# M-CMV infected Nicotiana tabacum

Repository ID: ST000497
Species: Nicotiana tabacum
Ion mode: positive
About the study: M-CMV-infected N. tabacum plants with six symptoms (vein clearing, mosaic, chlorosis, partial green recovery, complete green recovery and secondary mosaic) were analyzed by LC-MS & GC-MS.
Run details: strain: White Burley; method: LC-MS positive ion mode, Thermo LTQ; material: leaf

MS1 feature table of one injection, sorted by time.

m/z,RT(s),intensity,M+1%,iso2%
284.2,129,9.4e3,-,-
378.3,129,8.7e3,-,-
236.1,129,8.2e3,-,-
370.1,130,1.3e4,-,-
355.0,130,1.2e4,-,-
85.1,130,2.1e4,-,-
301.3,131,2.2e4,-,-
208.1,131,2.2e4,-,-
394.3,131,9.2e3,-,-
146.1,131,1.8e4,-,-
354.2,132,1.5e4,-,-
359.3,132,1.1e4,-,-
307.2,132,2.8e4,28,-
158.2,132,2.5e4,-,-
485.9,132,9.2e3,-,-
191.1,132,8.3e3,-,-
438.4,133,3.8e4,-,-
439.2,133,2.7e4,48,-
245.0,133,2.2e4,-,-
223.1,133,1.7e4,-,-
324.1,133,1.1e4,-,-
177.1,133,1.1e4,-,-
483.4,133,1.0e4,48,-
298.2,133,4.8e4,-,-
303.5,133,3.2e4,-,-
330.3,133,9.3e3,-,-
335.1,133,8.8e3,-,-
340.9,134,1.6e4,-,-
890.2,134,4.6e4,-,-
490.1,134,3.5e4,35,-
838.0,134,1.7e4,15,-
294.2,134,1.5e4,-,-
519.0,134,1.4e4,-,-
684.3,134,1.4e4,48,-
522.1,134,1.4e4,-,-
517.7,134,1.3e4,-,-
495.7,134,1.0e4,-,-
515.2,135,4.9e4,39,-
488.2,135,3.8e4,44,-
82.8,135,2.8e4,-,-
441.0,135,2.7e4,35,-
192.2,135,2.1e4,-,-
681.3,135,2.0e4,-,-
600.0,135,1.5e4,-,-
264.0,135,1.1e4,-,-
601.2,135,1.0e4,-,-
283.1,135,8.3e3,-,-
417.3,135,3.8e4,-,-
616.4,135,2.2e4,53,-
367.3,135,1.8e4,-,-
486.7,135,1.6e4,-,-
594.2,135,1.5e4,40,-
554.1,135,1.4e4,-,-
322.9,135,1.3e4,-,-
328.2,135,1.2e4,-,-
680.4,135,1.2e4,-,-
444.9,135,8.7e3,-,-
496.1,135,8.3e3,-,-
306.2,136,4.0e4,-,-
414.2,136,2.0e4,33,-
179.3,136,1.1e4,-,-
309.2,136,1.0e4,-,-
227.1,136,1.4e4,-,-
338.2,136,1.5e4,-,-
351.4,136,8.4e3,-,-
385.4,137,1.6e4,-,-
746.2,137,1.5e4,-,-
380.1,137,1.1e4,34,-
386.5,137,1.0e4,-,-
319.4,137,1.0e4,-,-
265.3,137,1.3e4,-,-
526.7,137,8.5e3,-,-
284.1,138,3.2e4,27,-
342.3,138,1.7e4,-,-
162.1,138,1.5e4,-,-
289.2,138,1.4e4,-,-
276.2,138,1.3e4,-,-
882.8,138,1.6e4,47,12
358.2,138,9.0e3,-,-
261.3,139,1.2e4,-,-
407.4,139,2.3e4,-,-
356.1,139,1.2e4,-,-
407.9,139,4.7e4,26,6
635.2,139,1.6e4,27,19
456.3,139,1.1e4,-,-
599.5,140,4.9e4,29,8
283.4,140,1.1e4,-,-
236.1,140,1.1e4,-,-
328.6,140,1.0e4,-,-
550.4,140,2.5e4,23,11
200.1,140,2.2e4,-,-
668.8,140,9.1e3,-,-
697.3,141,1.1e4,-,-
383.3,141,1.0e4,-,-
252.2,141,9.4e3,-,-
698.3,141,8.6e3,-,-
352.1,141,3.4e4,-,-
312.1,141,2.3e4,29,-
144.1,141,2.1e4,-,-
354.2,141,1.3e4,-,-
359.3,141,9.6e3,-,-
347.3,142,2.2e4,33,-
281.2,142,2.1e4,-,-
296.1,142,1.2e4,-,-
334.9,142,1.2e4,-,-
125.1,142,9.5e3,-,-
176.1,142,1.8e4,-,-
323.3,143,3.8e4,-,-
476.4,143,1.6e4,38,-
174.2,143,4.7e4,-,-
117.0,143,1.4e4,-,-
322.2,143,3.8e4,-,-
300.1,143,2.0e4,-,-
882.7,144,1.0e4,38,-
442.1,144,4.7e4,-,-
152.1,144,4.2e4,-,-
195.1,144,4.0e4,-,-
294.9,144,3.6e4,-,-
295.7,144,3.3e4,-,-
446.1,144,1.2e4,46,-
353.2,145,1.5e4,-,-
179.1,145,1.1e4,-,-
340.3,145,2.5e4,20,-
385.2,145,1.2e4,-,-
286.3,145,1.1e4,-,-
260.2,145,1.0e4,-,-
524.3,145,8.3e3,-,-
292.4,146,2.4e4,20,-
351.2,146,1.6e4,-,-
276.2,146,1.2e4,-,-
416.2,146,1.0e4,-,-
583.8,146,2.5e4,-,-
389.5,146,2.2e4,-,-
215.1,147,1.3e4,-,-
268.1,147,1.2e4,-,-
374.1,147,2.4e4,38,-
308.3,148,1.3e4,-,-
272.3,148,2.4e4,21,-
359.2,148,1.3e4,-,-
350.6,148,9.0e3,-,-
403.4,148,1.3e4,24,-
604.2,148,1.3e4,-,-
355.0,148,9.4e3,-,-
330.2,149,1.4e4,-,-
416.4,149,1.4e4,-,-
496.5,149,1.8e4,-,-
497.5,149,1.7e4,18,24
263.3,149,8.4e3,-,-
239.2,150,1.1e4,-,-
344.3,150,9.1e3,-,-
194.1,150,2.0e4,-,-
405.4,151,1.5e4,-,-
315.2,151,1.1e4,-,-
80.2,151,8.9e3,-,-
276.1,151,1.4e4,-,-
426.2,151,1.3e4,33,-
387.1,151,1.2e4,-,-
249.1,151,1.0e4,-,-
243.2,151,8.9e3,-,-
414.1,151,8.2e3,-,-
227.2,152,3.5e4,-,-
392.1,152,2.8e4,29,-
258.3,152,1.2e4,-,-
226.2,152,1.1e4,-,-
353.2,152,1.0e4,-,-
540.4,152,9.3e3,36,-
356.2,152,1.8e4,-,-
370.1,152,1.7e4,-,-
359.3,152,1.6e4,-,-
355.3,152,1.3e4,-,-
285.2,152,1.2e4,-,-
372.1,152,9.1e3,-,-
413.2,153,2.0e4,-,-
271.1,153,9.6e3,-,-
235.1,153,9.4e3,-,-
334.7,153,9.2e3,-,-
314.2,153,9.1e3,-,-
363.7,153,8.2e3,-,-
668.0,154,2.4e4,36,-
352.4,154,8.5e3,-,-
85.0,154,2.2e4,-,-
90.1,154,1.9e4,-,-
725.3,154,1.7e4,-,-
312.1,154,1.5e4,-,-
637.7,154,1.4e4,-,-
126.1,154,1.0e4,-,-
232.1,154,2.4e4,-,-
312.3,154,1.3e4,-,-
218.1,154,1.3e4,-,-
129.1,155,1.8e4,-,-
344.2,155,8.6e3,-,-
290.5,156,2.1e4,-,-
725.9,156,1.6e4,26,-
266.1,156,9.6e3,-,-
363.3,156,2.6e4,-,-
234.1,156,2.0e4,-,-
365.3,156,1.1e4,-,-
252.2,157,2.7e4,-,-
143.1,157,1.8e4,-,-
220.1,157,1.5e4,-,-
288.1,157,1.5e4,-,-
370.1,157,1.4e4,-,-
214.1,157,1.3e4,-,-
355.2,157,1.3e4,-,-
270.4,157,1.0e4,-,-
373.3,157,1.0e4,-,-
384.3,157,9.9e3,-,-
541.0,157,9.1e3,-,-
179.1,157,3.4e4,-,-
219.1,157,3.4e4,-,-
227.2,157,2.3e4,-,-
303.5,157,2.1e4,-,-
221.2,157,2.1e4,-,-
251.0,157,1.4e4,-,-
237.2,157,1.2e4,-,-
228.1,157,9.5e3,-,-
361.6,157,9.0e3,-,-
471.2,157,8.3e3,-,-
795.0,158,2.9e4,20,-
225.1,158,2.7e4,-,-
545.1,158,1.7e4,-,-
461.4,158,1.3e4,-,-
631.3,158,1.1e4,-,-
347.5,158,1.1e4,-,-
311.3,158,9.7e3,-,-
140.1,158,9.3e3,-,-
299.2,158,9.3e3,-,-
293.3,158,9.0e3,-,-
301.3,158,2.6e4,-,-
450.3,158,1.4e4,47,-
289.2,158,1.2e4,-,-
483.6,158,1.2e4,-,-
470.2,158,1.0e4,-,-
366.2,158,9.3e3,-,-
300.0,158,3.5e4,-,-
337.1,158,2.3e4,-,-
469.1,158,1.4e4,-,-
338.0,158,1.3e4,-,-
427.2,158,1.3e4,-,-
395.2,158,1.2e4,-,-
336.3,158,1.1e4,-,-
382.3,158,1.1e4,-,-
259.2,158,9.9e3,-,-
364.2,158,9.2e3,-,-
111.1,158,8.4e3,-,-
428.1,158,8.4e3,-,-
581.1,158,8.2e3,-,-
254.1,159,4.7e4,24,-
689.2,159,1.6e4,-,-
265.2,159,1.3e4,-,-
438.2,159,1.1e4,-,-
229.1,159,1.0e4,-,-
399.3,159,8.8e3,-,-
376.2,159,4.3e4,-,-
374.2,159,2.9e4,41,-
353.2,159,2.7e4,-,-
501.2,159,1.4e4,-,-
354.2,159,1.4e4,-,-
325.1,159,1.3e4,-,-
443.2,159,1.2e4,-,-
442.1,159,8.4e3,-,-
434.1,160,5.0e4,32,-
82.8,160,3.1e4,-,-
316.0,160,2.6e4,-,-
385.5,160,2.5e4,-,-
381.3,160,1.6e4,-,-
597.4,160,1.4e4,57,-
457.2,160,1.4e4,-,-
574.7,160,1.4e4,-,-
460.3,160,1.1e4,-,-
352.1,160,1.1e4,-,-
613.6,160,1.1e4,-,-
241.3,160,1.0e4,-,-
573.6,160,9.4e3,-,-
594.2,160,8.2e3,-,-
622.3,160,5.0e4,-,-
591.2,160,4.3e4,37,22
110.1,160,3.7e4,-,-
628.3,160,3.6e4,38,-
216.1,160,3.4e4,-,-
596.8,160,3.0e4,-,-
605.3,160,2.8e4,-,-
217.0,160,2.5e4,-,-
389.4,160,2.0e4,-,-
612.2,160,1.9e4,-,-
611.1,160,1.8e4,-,-
575.2,160,1.8e4,52,-
459.4,160,1.7e4,-,-
484.8,160,1.5e4,-,-
454.0,160,1.5e4,-,-
423.2,160,1.4e4,-,-
272.2,160,1.2e4,-,-
604.3,160,1.1e4,-,-
833.1,160,9.5e3,-,-
521.3,160,9.0e3,-,-
617.0,160,8.3e3,42,-
609.2,160,4.1e4,34,-
258.0,160,3.8e4,-,-
499.1,160,3.5e4,25,-
413.2,160,2.9e4,28,-
834.3,160,2.9e4,68,-
620.9,160,2.7e4,-,-
458.2,160,1.6e4,-,-
590.4,160,1.6e4,-,-
422.2,160,1.5e4,-,-
453.0,160,1.5e4,-,-
318.4,160,1.4e4,-,-
568.8,160,1.3e4,-,-
456.2,160,1.1e4,-,-
626.0,160,1.1e4,-,-
514.4,160,9.1e3,-,-
632.2,160,8.6e3,-,-
257.0,160,8.6e3,-,-
455.3,160,8.2e3,-,-
386.3,161,4.2e4,-,-
485.0,161,1.3e4,-,-
595.6,161,1.2e4,-,-
425.2,161,9.5e3,-,-
467.9,161,9.1e3,-,-
183.2,161,2.8e4,-,-
302.2,161,1.9e4,-,-
245.0,161,1.8e4,-,-
713.5,161,1.5e4,47,-
339.4,161,9.7e3,-,-
212.1,162,2.3e4,-,-
346.2,162,1.0e4,-,-
309.3,162,1.0e4,-,-
174.1,162,3.3e4,-,-
407.3,162,2.2e4,-,-
334.3,162,1.7e4,-,-
289.4,162,1.1e4,-,-
195.2,162,3.0e4,-,-
702.2,162,2.4e4,-,-
447.4,162,1.1e4,-,-
707.6,162,1.1e4,-,-
448.2,163,1.1e4,45,-
415.9,163,1.0e4,-,-
84.0,163,3.7e4,-,-
85.1,163,2.1e4,-,-
158.2,163,1.3e4,-,-
429.3,163,1.3e4,-,-
725.5,163,1.2e4,-,-
192.1,163,1.1e4,-,-
301.3,164,2.3e4,-,-
465.4,164,1.9e4,31,-
235.1,164,1.1e4,-,-
296.0,164,1.1e4,-,-
460.2,164,1.1e4,46,-
290.0,164,1.0e4,-,-
221.2,164,9.2e3,-,-
377.3,164,3.6e4,-,-
378.3,164,1.9e4,28,-
640.8,164,1.7e4,-,-
427.5,165,1.9e4,-,-
721.5,165,1.4e4,32,-
352.2,165,1.3e4,-,-
326.2,165,9.8e3,-,-
321.1,165,3.1e4,-,-
468.3,165,2.2e4,-,-
469.3,165,1.2e4,-,-
578.5,165,2.1e4,-,-
384.0,165,1.9e4,-,-
445.4,165,1.6e4,-,-
415.5,165,1.6e4,-,-
357.4,165,1.4e4,-,-
441.4,165,1.2e4,-,-
584.3,165,1.0e4,-,-
610.2,165,8.5e3,-,-
470.3,165,8.4e3,-,-
284.1,166,2.6e4,-,-
446.4,166,1.5e4,-,-
589.8,166,1.4e4,-,-
521.0,166,1.4e4,-,-
505.1,166,1.2e4,38,-
486.1,166,1.2e4,-,-
311.4,166,1.1e4,-,-
263.2,166,1.1e4,-,-
502.7,166,9.7e3,-,-
490.2,166,9.6e3,-,-
156.2,166,9.1e3,-,-
849.8,166,4.7e4,-,-
853.7,166,4.3e4,-,-
231.2,166,4.0e4,-,-
582.9,166,3.5e4,-,-
275.0,166,3.1e4,-,-
154.1,166,3.0e4,-,-
232.0,166,2.5e4,-,-
387.1,166,2.3e4,-,-
653.2,166,2.2e4,-,-
654.0,166,2.2e4,-,-
651.1,166,2.1e4,-,-
657.2,166,2.0e4,58,30
385.4,166,1.9e4,-,-
500.2,166,1.9e4,-,-
488.2,166,1.8e4,36,-
504.1,166,1.8e4,-,-
656.0,166,1.7e4,-,-
230.2,166,1.6e4,-,-
538.1,166,1.5e4,-,-
502.0,166,1.4e4,-,-
